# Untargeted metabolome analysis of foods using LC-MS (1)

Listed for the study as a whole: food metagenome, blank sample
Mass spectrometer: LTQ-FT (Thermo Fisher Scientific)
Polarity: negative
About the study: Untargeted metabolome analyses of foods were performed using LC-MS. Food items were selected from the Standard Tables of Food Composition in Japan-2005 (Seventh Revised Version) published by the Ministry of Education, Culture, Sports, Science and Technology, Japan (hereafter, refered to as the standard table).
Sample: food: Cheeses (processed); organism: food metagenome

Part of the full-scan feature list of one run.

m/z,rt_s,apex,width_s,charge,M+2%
844.385,3220,1.6e5,19,1,19
394.607,3220,2.5e4,17,-,-
1373.720,3222,8.9e4,17,1,32
613.815,3222,7.0e4,12,-,-
789.190,3222,5.4e4,10,-,-
552.437,3222,4.4e4,19,-,-
424.953,3222,3.5e4,12,-,-
394.601,3222,3.5e4,17,-,-
460.367,3222,3.0e4,12,-,-
1138.588,3222,3.0e4,17,2,-
843.104,3224,7.5e4,39,-,-
962.255,3224,7.1e4,31,-,-
690.553,3224,7.0e4,10,-,-
613.827,3224,6.6e4,10,-,-
562.955,3224,6.6e4,41,-,-
614.744,3224,6.1e4,41,-,-
517.720,3224,6.1e4,41,-,-
612.650,3224,6.0e4,41,-,-
750.210,3224,5.7e4,41,-,-
959.688,3224,5.5e4,28,-,-
1120.625,3224,5.5e4,28,-,-
561.199,3224,5.4e4,41,-,-
967.429,3224,5.1e4,26,-,-
748.649,3224,5.0e4,39,-,-
563.837,3224,4.9e4,41,-,-
747.095,3224,4.7e4,41,-,-
1124.127,3224,4.6e4,28,-,-
1127.650,3224,4.5e4,28,-,-
673.226,3224,4.3e4,41,-,-
560.325,3224,4.1e4,39,-,-
1381.065,3224,3.8e4,26,-,-
846.078,3224,3.5e4,28,1,-
1125.885,3224,3.4e4,28,-,-
675.755,3224,3.3e4,44,-,-
841.133,3224,3.3e4,28,-,-
483.074,3224,3.1e4,39,-,-
920.728,3224,3.1e4,17,-,-
839.172,3224,2.8e4,35,-,-
671.969,3224,2.7e4,39,-,-
1354.017,3224,2.6e4,24,-,-
964.835,3226,6.7e4,39,-,-
1122.374,3226,3.9e4,26,-,-
677.026,3226,3.8e4,41,-,-
674.488,3226,3.2e4,39,-,-
520.717,3226,3.1e4,39,-,-
480.494,3226,3.0e4,31,-,-
394.611,3226,2.9e4,17,-,-
482.103,3226,2.9e4,37,-,-
560.762,3226,2.8e4,41,-,-
1007.455,3226,2.6e4,17,1,-
966.131,3226,2.6e4,26,-,-
613.849,3228,6.1e4,14,-,-
690.581,3228,6.1e4,7,-,-
789.230,3228,4.2e4,7,-,-
1302.707,3228,3.9e4,20,1,-
394.621,3228,3.7e4,9,-,-
552.463,3228,3.6e4,24,-,-
615.796,3228,3.3e4,41,-,-
424.976,3228,3.2e4,9,-,-
610.571,3228,2.7e4,39,-,-
613.839,3230,6.9e4,24,-,-
562.076,3230,3.2e4,39,-,-
1381.116,3230,3.1e4,17,-,-
519.214,3230,2.9e4,39,-,-
520.466,3230,2.7e4,41,2,-
789.220,3233,4.9e4,21,-,-
552.457,3233,4.6e4,21,-,-
394.615,3233,3.5e4,19,-,-
424.969,3233,3.5e4,12,-,-
460.382,3233,2.7e4,12,-,-
1104.893,3233,2.6e4,14,-,-
1292.655,3235,3.9e4,12,1,-
1328.607,3240,1.2e5,22,1,27
637.817,3240,3.5e4,12,2,-
1276.642,3240,3.2e4,12,1,-
690.533,3240,2.7e4,25,-,-
1163.613,3250,1.4e5,21,1,25
613.839,3261,3.5e4,19,-,-
1082.569,3266,3.4e4,18,2,-
690.555,3268,2.9e4,25,-,-
613.829,3268,2.6e4,25,-,-
1068.525,3273,4.7e4,20,1,20
1453.286,3275,8.5e4,8,2,-
925.946,3275,2.7e4,16,2,-
948.486,3279,5.6e4,16,2,-
759.356,3279,2.8e4,17,1,-
831.409,3281,6.5e4,16,2,-
1230.156,3284,3.5e4,21,2,-
819.324,3284,2.8e4,17,1,-
951.461,3285,3.4e4,20,-,-
1455.296,3285,2.9e4,12,-,-
744.345,3287,1.0e5,26,1,10
1071.557,3287,3.1e4,20,2,-
935.464,3289,4.3e4,18,1,17
951.988,3289,2.8e4,20,2,-
763.354,3294,3.5e4,19,2,-
1207.126,3297,1.5e5,15,2,-
1184.125,3297,4.2e4,13,2,-
1163.618,3297,4.0e4,15,1,25
864.458,3299,4.5e4,18,2,-
759.388,3304,3.4e4,14,2,-
892.968,3307,6.8e4,17,2,-
718.276,3314,7.0e4,27,1,7
1142.521,3314,5.8e4,17,1,24
1456.248,3316,8.9e4,22,2,-
967.496,3321,3.1e4,17,2,-
1199.131,3328,3.7e4,16,1,-
876.414,3332,5.3e4,20,1,15
1173.638,3332,3.1e4,25,2,-
717.849,3335,3.7e4,15,2,-
1098.530,3343,3.5e4,21,-,-
690.553,3345,3.0e4,19,-,-
613.826,3345,3.0e4,12,-,-
964.835,3345,2.9e4,25,-,-
1412.729,3347,1.1e5,21,2,-
848.413,3347,6.2e4,16,2,-
843.104,3347,3.3e4,25,-,-
690.563,3347,2.9e4,21,-,-
613.836,3347,2.8e4,8,-,-
517.720,3347,2.6e4,23,-,-
1296.668,3353,6.3e4,21,1,37
1071.484,3353,4.5e4,16,1,20
1243.630,3356,1.7e5,18,2,-
867.425,3362,3.6e4,17,1,13
1139.112,3370,1.1e5,20,2,-
349.177,3370,2.7e4,20,-,-
861.396,3375,3.1e4,15,2,-
849.367,3378,3.5e4,20,1,12
724.377,3378,2.6e4,21,1,11
1044.527,3385,7.6e4,16,1,33
1050.531,3385,2.7e4,82,1,-
929.990,3394,3.1e4,20,2,-
1203.161,3394,3.0e4,20,2,-
377.070,3397,1.1e5,38,1,4
1296.667,3400,2.9e4,20,1,33
1427.679,3408,7.9e4,17,1,33
713.334,3411,5.1e4,17,2,-
821.449,3422,7.8e4,16,2,-
918.458,3422,3.6e4,22,2,-
1186.606,3447,1.0e5,25,2,-
514.284,3458,5.4e4,20,1,4
780.429,3461,3.6e4,17,1,8
383.161,3473,8.3e4,21,1,1
843.414,3479,6.8e4,24,1,9
918.457,3488,2.8e4,18,2,-
1143.092,3509,3.7e4,19,2,-
819.895,3528,3.2e4,19,2,-
611.770,3568,3.9e4,41,-,-
1161.563,3585,1.4e5,18,1,24
1197.600,3585,2.9e4,24,1,27
903.962,3591,2.6e4,18,2,-
611.770,3640,9.2e4,17,-,-
1246.531,3640,3.4e4,17,1,20
1093.537,3643,3.8e4,20,1,16
1041.528,3649,8.3e4,17,2,-
464.301,3657,1.4e5,20,1,2
409.093,3713,3.7e4,19,1,2
1158.535,3744,9.9e4,17,1,34
1144.539,3744,7.1e4,22,1,23
1123.510,3744,3.9e4,22,-,-
1122.505,3754,8.3e4,33,-,-
1122.481,3754,4.4e4,33,-,-
599.320,4070,6.8e4,167,1,4
453.285,4120,1.4e5,21,1,-
815.568,4120,3.6e4,15,1,12
1049.499,4202,8.3e4,48,1,18
448.307,4278,4.4e4,19,1,3
628.014,4379,2.7e4,44,-,-
1060.218,4388,7.5e4,20,1,30
503.150,4390,5.1e4,23,1,-
844.115,4397,3.5e4,36,-,-
671.349,4415,3.9e4,16,1,6
498.263,4527,3.7e4,21,1,2
474.263,4533,6.0e4,21,1,2
733.550,4565,5.9e4,1297,-,-
450.263,4642,3.6e4,25,1,-
291.070,4718,4.9e4,24,1,1
476.278,4751,7.3e4,24,1,-
512.300,4793,5.4e4,36,1,2
698.513,4793,2.6e4,752,1,-
699.381,4808,3.1e4,18,1,7
500.278,4817,9.2e4,21,1,2
391.286,4895,2.5e4,18,1,-
243.197,4936,6.1e4,23,1,-
476.278,4939,7.2e4,29,1,2
699.381,4945,7.5e4,21,1,6
526.294,4954,6.4e4,24,1,3
315.254,4992,2.6e4,21,1,-
452.279,5010,2.5e4,27,1,-
690.509,5032,3.5e4,767,-,-
745.550,5040,4.5e4,702,-,-
742.539,5043,1.4e5,1306,1,9
502.294,5064,5.0e4,27,1,2
295.228,5150,3.8e4,23,1,-
271.228,5202,4.8e4,12,-,-
271.228,5210,8.3e4,17,1,-
758.498,5236,3.3e4,984,-,-
717.527,5242,6.0e4,1265,-,-
319.228,5280,2.7e4,20,1,-
957.596,5296,1.1e5,23,1,12
